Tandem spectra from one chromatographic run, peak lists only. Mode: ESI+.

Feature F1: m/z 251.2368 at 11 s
56.9641 / 11, 58.9250 / 100, 94.9911 / 11, 98.9020 / 21, 120.1090 / 10, 148.9500 / 28, 152.9281 / 7, 233.0890 / 12

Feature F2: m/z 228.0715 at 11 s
42.9290 / 6, 54.9421 / 100, 55.9510 / 47, 56.9650 / 25, 60.0170 / 25, 67.0220 / 7, 69.0580 / 6, 72.9441 / 26, 74.0021 / 10, 80.9820 / 10, 83.0250 / 44, 88.0700 / 29, 95.0760 / 18, 108.0120 / 9, 109.0020 / 8, 111.1310 / 7, 122.0450 / 5, 125.9161 / 5, 135.0901 / 5, 150.1600 / 5, 175.0940 / 6, 210.0361 / 12

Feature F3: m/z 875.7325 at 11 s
284.9720 / 13, 386.8281 / 19, 430.9040 / 11, 449.3610 / 100, 455.1041 / 17, 516.0101 / 15, 570.8390 / 11, 575.6660 / 17, 580.5570 / 25, 581.9051 / 16, 612.6680 / 14, 617.6121 / 17, 645.7911 / 15, 655.4080 / 18, 664.9180 / 12, 696.0021 / 14, 725.7061 / 14, 729.0560 / 12, 731.4390 / 15, 743.5760 / 11, 746.0970 / 16, 799.1721 / 13

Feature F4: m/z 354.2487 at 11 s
56.9461 / 32, 70.9400 / 8, 73.0900 / 21, 83.0170 / 10, 84.9240 / 9, 87.0690 / 100, 88.0630 / 13, 98.9020 / 12, 101.0520 / 18, 102.9121 / 33, 113.9940 / 6, 151.9800 / 13, 154.9600 / 7, 175.0820 / 8, 222.0551 / 15, 225.0601 / 10, 266.9171 / 8, 275.2560 / 6, 279.2230 / 13, 313.3030 / 7, 320.1980 / 12, 351.8950 / 7

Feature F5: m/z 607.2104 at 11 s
149.0190 / 27, 149.9980 / 14, 167.9760 / 14, 221.1890 / 28, 221.9871 / 39, 225.0450 / 65, 225.8000 / 11, 239.0720 / 100, 240.1450 / 29, 282.0221 / 11, 295.0581 / 21, 295.7880 / 10, 296.1471 / 10, 298.9661 / 30, 300.1241 / 20, 449.4400 / 12, 453.2870 / 13, 489.9440 / 12, 541.2600 / 16, 552.6830 / 11, 553.8180 / 13, 577.1180 / 12

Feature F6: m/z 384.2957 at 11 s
58.9770 / 100, 84.0670 / 7, 88.9621 / 9, 109.8921 / 9, 111.0280 / 17, 117.1100 / 25, 120.9850 / 12, 121.9950 / 8, 137.0680 / 8, 141.1330 / 14, 143.0271 / 8, 174.8551 / 11, 226.2881 / 11, 243.0750 / 7, 263.1340 / 11, 276.2860 / 7, 284.2621 / 41, 306.9130 / 9, 320.2740 / 17, 331.4120 / 9, 338.2250 / 9, 349.2980 / 8

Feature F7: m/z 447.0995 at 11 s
56.9380 / 17, 70.9761 / 22, 72.9820 / 15, 85.0370 / 24, 91.0270 / 18, 99.0660 / 11, 100.0380 / 5, 148.9910 / 100, 150.9361 / 5, 167.0600 / 19, 168.9820 / 5, 223.0031 / 5, 224.9330 / 7, 226.9540 / 5, 241.0361 / 4, 326.9930 / 8, 343.1590 / 7, 358.9630 / 21, 359.9250 / 7, 361.0020 / 56

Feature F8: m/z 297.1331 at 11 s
54.9100 / 21, 57.0260 / 22, 69.9210 / 9, 72.9780 / 28, 79.9740 / 9, 80.9800 / 32, 85.1200 / 33, 91.0260 / 24, 99.0531 / 48, 155.8280 / 9, 175.8050 / 12, 200.0930 / 9, 226.0741 / 46, 227.0740 / 100, 227.9331 / 89, 228.9210 / 14, 229.9641 / 23, 238.0381 / 12, 266.2371 / 20, 267.9930 / 9, 281.9011 / 19, 283.9940 / 25

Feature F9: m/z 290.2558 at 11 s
56.9640 / 100, 58.9910 / 31, 80.9700 / 13, 83.0450 / 14, 85.1150 / 17, 95.0030 / 23, 101.0261 / 24, 104.8940 / 21, 109.0711 / 26, 120.8530 / 18, 121.1630 / 49, 123.1280 / 25, 135.1290 / 22, 151.1560 / 18, 179.0500 / 39, 196.9590 / 24, 203.2540 / 15, 213.1410 / 12, 230.9411 / 20, 232.9790 / 12, 245.2110 / 14, 273.1900 / 45

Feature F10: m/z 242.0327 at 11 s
56.9330 / 55, 57.9390 / 20, 69.0840 / 18, 69.9760 / 21, 73.8991 / 19, 81.0050 / 30, 82.9870 / 57, 85.9980 / 52, 88.0421 / 43, 95.0790 / 45, 99.9580 / 17, 125.0320 / 13, 125.9900 / 67, 140.1350 / 13, 154.8940 / 21, 157.9420 / 100, 159.9820 / 26, 176.1300 / 46, 185.8720 / 20, 200.0021 / 23, 216.0051 / 78, 224.0671 / 25

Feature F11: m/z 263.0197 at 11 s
57.0030 / 42, 59.0771 / 30, 64.9360 / 19, 81.0060 / 46, 84.8930 / 22, 91.0031 / 28, 94.9730 / 27, 100.9851 / 51, 121.1071 / 48, 123.1571 / 42, 133.1471 / 59, 135.1570 / 19, 137.0060 / 50, 144.9770 / 50, 147.0470 / 64, 171.0771 / 27, 189.1300 / 36, 218.1570 / 32, 221.2690 / 22, 226.9250 / 41, 244.7731 / 27, 245.2411 / 100

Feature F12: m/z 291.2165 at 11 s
56.9420 / 13, 59.0210 / 8, 68.9941 / 4, 71.0171 / 4, 82.9630 / 7, 95.0820 / 7, 101.0890 / 100, 108.9370 / 4, 123.1220 / 11, 133.0631 / 5, 145.0330 / 5, 148.9870 / 15, 201.1360 / 4, 209.0551 / 5, 223.0970 / 4, 236.9731 / 6, 275.1070 / 8

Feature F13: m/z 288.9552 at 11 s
54.9620 / 24, 57.0380 / 13, 62.9880 / 10, 64.9480 / 16, 73.0260 / 9, 85.0050 / 9, 95.0751 / 16, 97.1291 / 14, 99.1240 / 100, 123.0811 / 11, 135.1180 / 25, 146.9901 / 12, 152.9231 / 10, 161.1760 / 9, 174.9541 / 12, 187.0440 / 9, 189.0841 / 12, 198.9890 / 9, 228.8890 / 10, 243.1111 / 29, 246.8821 / 8, 271.2060 / 22

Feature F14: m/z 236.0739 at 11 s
56.9080 / 43, 58.9050 / 34, 86.9510 / 49, 91.0381 / 13, 95.0041 / 23, 108.9270 / 9, 110.0361 / 12, 111.0250 / 11, 115.0920 / 11, 121.1390 / 10, 122.0690 / 100, 125.0300 / 9, 136.9940 / 12, 139.8801 / 9, 150.8260 / 10, 161.0460 / 11, 163.9500 / 66, 180.1580 / 14, 182.0681 / 76, 196.1841 / 20, 210.0020 / 34, 221.1750 / 36

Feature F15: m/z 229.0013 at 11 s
55.0060 / 15, 56.9821 / 26, 68.9791 / 34, 84.0040 / 17, 89.0140 / 28, 91.0230 / 13, 93.0230 / 16, 101.0220 / 100, 107.0980 / 21, 108.0420 / 38, 108.9320 / 50, 111.0830 / 16, 112.0101 / 15, 112.9171 / 15, 114.1530 / 24, 116.1020 / 17, 129.9721 / 16, 132.1300 / 15, 137.0611 / 15, 148.0250 / 37, 153.1071 / 16, 195.2020 / 28

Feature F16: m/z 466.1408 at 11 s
68.9040 / 21, 95.0890 / 16, 149.0260 / 23, 223.1391 / 26, 312.8130 / 16, 345.0021 / 26, 348.7130 / 20, 351.9871 / 30, 360.0591 / 19, 360.9221 / 19, 362.0890 / 35, 363.1021 / 100, 366.3230 / 24, 373.7301 / 20, 377.8630 / 18, 391.6740 / 16, 415.3220 / 18, 430.0310 / 28, 431.2991 / 21, 433.0350 / 31, 433.3460 / 20, 448.1450 / 25

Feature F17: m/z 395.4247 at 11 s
56.9110 / 63, 65.0141 / 39, 68.9280 / 100, 82.9570 / 21, 85.0070 / 62, 111.0640 / 44, 134.9850 / 26, 139.9551 / 21, 167.0871 / 21, 175.2170 / 33, 209.0201 / 47, 219.0571 / 23, 224.9950 / 22, 254.0371 / 26, 305.1960 / 19, 307.0930 / 27, 313.3111 / 29, 315.2790 / 19, 337.3641 / 19, 351.4290 / 23, 355.8610 / 24, 359.2851 / 27

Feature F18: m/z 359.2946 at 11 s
54.9130 / 6, 99.0620 / 100, 99.9741 / 31, 270.1240 / 15

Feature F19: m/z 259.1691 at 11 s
56.8950 / 30, 70.9990 / 32, 81.0931 / 23, 85.9860 / 25, 97.0260 / 14, 99.0391 / 100, 101.0730 / 49, 121.1180 / 16, 128.9370 / 66, 131.0330 / 22, 133.0451 / 21, 142.0061 / 21, 147.0770 / 49, 149.0191 / 35, 158.8780 / 40, 161.1720 / 32, 166.8500 / 22, 175.0931 / 59, 201.1370 / 14, 213.0450 / 55, 214.9570 / 60, 216.9570 / 36

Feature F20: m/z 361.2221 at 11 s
57.0760 / 17, 68.9990 / 28, 72.9620 / 14, 95.1110 / 24, 98.9780 / 13, 102.1111 / 20, 124.9210 / 17, 129.0060 / 100, 135.0020 / 26, 147.0330 / 17, 152.9950 / 11, 159.0261 / 19, 163.0150 / 22, 164.0700 / 12, 177.2040 / 11, 184.9490 / 40, 226.9271 / 19, 301.1070 / 13, 302.9600 / 11, 333.3741 / 14, 342.8110 / 13, 343.2581 / 19

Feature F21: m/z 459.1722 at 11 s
73.0551 / 13, 91.0610 / 12, 149.0150 / 11, 166.9700 / 8, 224.9990 / 6, 340.8540 / 11, 341.1960 / 4, 358.9600 / 100, 429.0990 / 33

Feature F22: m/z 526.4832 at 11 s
64.8930 / 21, 81.0390 / 11, 83.0871 / 14, 90.9920 / 15, 100.0060 / 100, 284.0360 / 19, 285.1151 / 21, 287.9960 / 12, 310.6820 / 10, 325.7531 / 18, 332.6981 / 16, 376.8241 / 20, 405.1801 / 11, 429.0090 / 15, 430.1510 / 17, 430.9861 / 52, 436.8760 / 13, 453.8090 / 13, 464.8420 / 11, 478.4281 / 12, 508.1770 / 14, 517.8570 / 13

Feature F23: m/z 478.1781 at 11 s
91.0720 / 16, 149.0490 / 51, 150.9940 / 26, 167.0480 / 46, 167.9930 / 19, 169.1340 / 24, 221.0450 / 63, 222.1060 / 31, 223.0520 / 69, 225.0520 / 81, 225.9170 / 28, 226.9790 / 57, 239.1600 / 69, 240.1100 / 35, 241.0611 / 72, 294.9781 / 26, 297.1390 / 81, 299.0470 / 47, 300.0301 / 23, 301.0461 / 91, 355.0380 / 20, 371.1620 / 100

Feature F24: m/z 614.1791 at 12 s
91.0201 / 15, 240.8700 / 16, 272.0670 / 21, 283.2121 / 30, 301.3560 / 16, 355.1051 / 29, 356.0960 / 38, 357.1050 / 100, 358.8630 / 39, 359.2360 / 20, 377.2060 / 25, 388.0710 / 21, 390.4281 / 14, 405.0651 / 18, 470.3950 / 16, 471.7850 / 15, 476.8860 / 33, 482.7661 / 18, 498.3620 / 23, 569.5110 / 14, 581.2210 / 14, 596.9821 / 16

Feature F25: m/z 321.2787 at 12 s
56.9300 / 28, 69.0080 / 52, 95.1200 / 25, 96.9390 / 19, 99.0121 / 61, 101.0361 / 42, 111.1371 / 29, 120.9630 / 45, 123.0410 / 23, 133.0580 / 48, 137.1371 / 35, 145.1170 / 19, 148.9881 / 73, 159.1781 / 30, 163.0170 / 24, 170.8770 / 60, 205.1211 / 21, 215.1890 / 36, 224.9850 / 23, 227.0251 / 23, 247.2100 / 23, 303.2190 / 100

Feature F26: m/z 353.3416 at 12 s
54.9100 / 20, 56.9330 / 100, 69.0751 / 25, 71.1010 / 46, 73.0950 / 15, 82.9540 / 54, 97.0820 / 29, 98.9920 / 96, 100.0121 / 63, 108.9731 / 24, 114.8440 / 9, 166.9630 / 15, 193.0210 / 16, 229.2620 / 15, 247.0881 / 11, 283.1420 / 13, 291.1420 / 21, 293.2360 / 25, 296.8700 / 16, 317.0150 / 13, 323.1330 / 10, 335.1790 / 69

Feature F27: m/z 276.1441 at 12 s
56.9380 / 24, 81.0500 / 6, 83.0060 / 8, 99.0970 / 5, 105.1351 / 6, 109.0750 / 11, 123.0731 / 5, 131.0330 / 5, 133.0210 / 10, 147.0031 / 9, 156.9680 / 52, 159.0141 / 22, 160.9850 / 9, 165.0711 / 5, 173.1551 / 9, 175.1150 / 7, 177.1540 / 20, 179.0750 / 12, 183.2110 / 8, 201.0250 / 6, 221.1570 / 11, 235.2381 / 100

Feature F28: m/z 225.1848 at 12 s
54.9050 / 100, 56.9291 / 5, 68.9400 / 8, 78.9640 / 11, 81.0370 / 33, 94.9471 / 7, 105.1200 / 73, 146.9491 / 14, 197.0010 / 4, 209.0100 / 6

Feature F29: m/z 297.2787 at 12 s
54.9380 / 15, 57.0150 / 26, 68.9461 / 13, 71.0910 / 10, 72.9700 / 21, 74.9910 / 7, 80.9670 / 9, 83.0760 / 9, 85.0201 / 7, 91.0360 / 25, 92.0710 / 4, 93.0630 / 8, 96.9970 / 8, 99.0310 / 6, 224.9420 / 36, 226.0370 / 22, 227.0851 / 100, 228.9061 / 13, 265.0280 / 4, 281.0310 / 10, 282.9810 / 20

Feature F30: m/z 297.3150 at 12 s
54.9020 / 35, 73.0520 / 42, 73.9570 / 17, 81.0860 / 28, 82.9800 / 12, 83.9900 / 20, 92.0800 / 13, 97.0800 / 18, 109.1251 / 11, 117.8770 / 14, 135.1430 / 14, 138.9900 / 12, 225.9900 / 44, 227.0040 / 57, 228.0000 / 100, 228.7640 / 12, 229.1900 / 17, 230.0790 / 25, 280.1510 / 29, 282.0161 / 22, 282.8910 / 13, 284.1340 / 35

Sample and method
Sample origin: Homo sapiens
Mass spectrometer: Orbitrap Eclipse
Study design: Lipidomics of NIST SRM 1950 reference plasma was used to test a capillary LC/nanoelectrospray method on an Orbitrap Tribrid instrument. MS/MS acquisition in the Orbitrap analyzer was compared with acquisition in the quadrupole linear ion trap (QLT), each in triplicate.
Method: MS/MS in quadrupole linear ion trap
Material: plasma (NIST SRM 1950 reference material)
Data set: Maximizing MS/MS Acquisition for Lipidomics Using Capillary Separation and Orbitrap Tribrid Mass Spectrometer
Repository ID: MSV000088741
